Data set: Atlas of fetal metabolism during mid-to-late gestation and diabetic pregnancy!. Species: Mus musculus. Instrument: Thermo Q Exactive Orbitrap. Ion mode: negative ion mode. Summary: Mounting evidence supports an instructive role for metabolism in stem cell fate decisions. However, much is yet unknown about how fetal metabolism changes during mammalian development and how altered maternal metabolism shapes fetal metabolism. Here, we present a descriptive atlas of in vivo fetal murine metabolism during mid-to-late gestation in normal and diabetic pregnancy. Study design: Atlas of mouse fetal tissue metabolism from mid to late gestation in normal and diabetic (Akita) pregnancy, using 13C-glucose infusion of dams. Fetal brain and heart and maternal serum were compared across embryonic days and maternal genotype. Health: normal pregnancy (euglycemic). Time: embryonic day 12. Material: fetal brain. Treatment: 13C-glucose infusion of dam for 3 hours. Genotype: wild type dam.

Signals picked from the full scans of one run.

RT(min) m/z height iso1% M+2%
23.67 184.9859 3.3e4 - -
23.67 94.9888 2.5e4 - -
23.67 79.9553 2.4e4 - -
23.67 166.0754 2.1e4 - -
23.67 337.8963 1.6e4 - -
23.67 154.0491 1.0e4 - -
23.67 135.9604 9.7e3 - -
23.72 184.9363 6.7e4 - -
23.72 94.9757 1.5e4 - -
23.72 278.2473 1.1e4 - -
23.72 186.5163 1.0e4 - -
23.79 141.9359 1.3e4 - -
23.79 184.9939 9.8e3 - -
23.85 182.9344 9.8e4 - -
23.85 182.9293 3.7e4 - -
23.85 398.0187 1.8e4 - -
23.85 335.9002 1.6e4 - -
23.85 95.0034 1.4e4 - -
23.97 136.9405 1.5e4 - -
23.97 253.1429 1.1e4 - -
23.97 184.9251 9.8e3 - -
24.02 182.9895 8.3e4 - -
24.02 166.0752 2.3e4 - -
24.02 109.9402 1.4e4 - -
24.08 183.0276 6.2e4 - -
24.08 182.8986 3.8e4 - -
24.08 184.9883 2.9e4 - -
24.08 166.0310 1.6e4 - -
24.08 166.1092 1.3e4 - -
24.14 182.9362 9.5e4 - -
24.14 182.9868 8.7e4 - -
24.14 182.9539 7.9e4 - -
24.14 136.9466 3.0e4 - -
24.14 184.9507 2.8e4 - -
24.14 94.9688 2.3e4 - -
24.14 166.0456 1.7e4 - -
24.14 439.8732 1.2e4 - -
24.20 184.9316 3.1e4 - -
24.20 184.9525 2.2e4 - -
24.20 302.9262 2.2e4 - -
24.20 167.0519 1.9e4 - -
24.20 269.1015 1.1e4 - -
24.20 296.2577 9.7e3 - -
24.27 440.8697 1.9e4 - -
24.27 260.9165 1.3e4 - -
24.32 182.8954 4.8e4 - -
24.32 259.9193 2.1e4 - -
24.32 94.9689 2.0e4 - -
24.32 137.0256 2.0e4 - -
24.32 160.0749 1.0e4 - -
24.32 258.1120 9.6e3 - -
24.38 166.0643 2.2e4 - -
24.38 402.8850 1.3e4 - -
24.38 300.9088 9.6e3 - -
24.44 182.9454 3.0e4 - -
24.44 182.9418 1.5e4 - -
24.44 184.9420 1.1e4 - -
24.51 380.9033 3.3e4 - -
24.51 163.9856 2.2e4 - -
24.51 166.0598 1.4e4 - -
24.51 184.9765 9.5e3 - -
24.56 242.9596 3.3e4 - -
24.56 278.9269 1.4e4 - -
24.56 155.0889 1.4e4 - -
24.56 83.0234 1.3e4 - -
24.62 182.8959 5.2e4 - -
24.62 424.9102 1.2e4 - -
24.62 94.9757 1.1e4 - -
24.69 182.9346 1.0e5 - -
24.69 182.9871 8.6e4 - -
24.69 184.9309 3.0e4 - -
24.69 182.9813 2.2e4 - -
24.69 379.9069 1.6e4 - -
24.69 301.9298 1.5e4 - -
24.69 109.0025 9.8e3 - -
24.80 167.0518 1.8e4 - -
24.87 257.2380 9.9e3 - -
24.99 182.9371 8.1e4 - -
24.99 182.9291 3.3e4 - -
24.99 166.0308 1.9e4 - -
25.04 182.9869 9.0e4 - -
25.04 184.9523 2.2e4 - -
25.04 196.0960 1.1e4 - -
25.10 241.9635 1.7e4 - -
25.10 216.9633 1.1e4 - -
25.10 223.0268 1.1e4 - -
25.16 79.9552 2.3e4 - -
25.22 182.9556 7.5e4 - -
25.22 166.0452 2.1e4 - -
25.22 239.0909 1.0e4 - -
25.28 149.0589 9.4e3 - -
25.34 167.0518 1.9e4 - -
25.46 182.9357 1.0e5 - -
25.52 182.9814 1.5e4 - -
25.58 182.9376 7.5e4 - -
25.70 183.0289 6.2e4 - -
25.70 99.0063 1.0e4 - -
25.76 184.9880 3.4e4 - -
25.76 166.0768 2.6e4 - -
25.76 99.0053 9.9e3 - -
25.82 79.9552 2.7e4 - -
25.82 166.0452 2.3e4 - -
25.82 167.0518 2.1e4 - -
25.88 182.8980 4.0e4 - -
25.94 183.0266 5.1e4 - -
25.94 166.0291 2.5e4 - -
26.00 182.8953 4.6e4 - -
26.30 182.9294 4.1e4 - -
26.41 182.9335 8.4e4 - -
26.41 182.9555 8.0e4 - -
26.53 182.9538 7.6e4 - -
26.53 182.9792 3.4e4 - -
26.53 166.0752 2.5e4 - -
26.53 184.9762 9.9e3 - -
26.59 182.9446 3.2e4 - -
26.59 167.0517 1.9e4 - -
26.83 182.9354 1.0e5 - -
26.83 182.9865 8.7e4 - -
26.83 184.9320 3.3e4 - -
26.83 166.0293 2.6e4 - -
26.83 184.9843 1.9e4 - -
27.06 182.8964 6.6e4 - -
27.06 79.9552 2.9e4 - -
27.06 184.8928 2.1e4 - -
27.12 94.9911 2.3e4 - -
27.24 183.0287 4.3e4 - -
27.24 182.9979 2.1e4 - -
27.30 184.9679 2.0e4 - -
27.82 183.0300 3.6e4 - -
